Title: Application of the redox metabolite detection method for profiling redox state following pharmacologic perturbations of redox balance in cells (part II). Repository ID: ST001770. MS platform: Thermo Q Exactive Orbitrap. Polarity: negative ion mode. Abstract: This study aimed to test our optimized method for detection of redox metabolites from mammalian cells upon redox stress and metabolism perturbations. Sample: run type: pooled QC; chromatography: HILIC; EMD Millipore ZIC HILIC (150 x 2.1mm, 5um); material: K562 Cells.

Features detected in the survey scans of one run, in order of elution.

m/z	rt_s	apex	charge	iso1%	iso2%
598.668	1199	6.2e4	-	-	-
674.646	1199	3.9e4	-	-	-
169.087	1199	3.5e4	-	-	-
272.838	1202	4.2e4	-	-	-
736.582	1202	3.7e4	-	-	-
115.076	1204	3.9e5	-	-	-
125.024	1204	4.1e4	-	-	-
514.711	1204	4.0e4	-	-	-
416.765	1206	1.4e5	-	-	-
294.852	1206	5.4e4	-	-	-
336.809	1206	3.6e4	-	-	-
314.851	1208	5.6e4	-	-	-
400.791	1208	5.0e4	-	-	-
398.793	1209	1.5e5	-	-	-
482.736	1209	4.4e4	-	-	-
520.731	1209	4.2e4	-	-	-
538.701	1209	4.2e4	-	-	-
458.744	1209	3.5e4	-	-	-
235.134	1210	5.0e4	-	-	-
602.677	1213	5.7e4	-	-	-
292.192	1213	5.1e4	-	-	-
376.800	1213	4.6e4	-	-	-
190.036	1213	4.2e4	-	-	-
89.024	1215	3.3e5	-	-	-
135.030	1215	1.9e5	-	-	-
464.764	1215	8.7e4	-	-	-
344.824	1215	4.6e4	-	-	-
132.868	1215	3.4e4	-	-	-
442.771	1215	3.4e4	-	-	-
342.826	1216	2.2e5	-	-	-
260.880	1217	2.9e5	-	-	-
382.819	1217	1.0e5	-	-	-
298.877	1217	6.8e4	-	-	-
222.911	1217	5.9e4	-	-	-
360.826	1217	5.3e4	-	-	-
426.798	1217	4.4e4	-	-	-
206.912	1217	3.9e4	-	-	-
320.835	1217	3.5e4	-	-	-
256.864	1217	3.5e4	-	-	-
278.878	1218	5.2e4	-	-	-
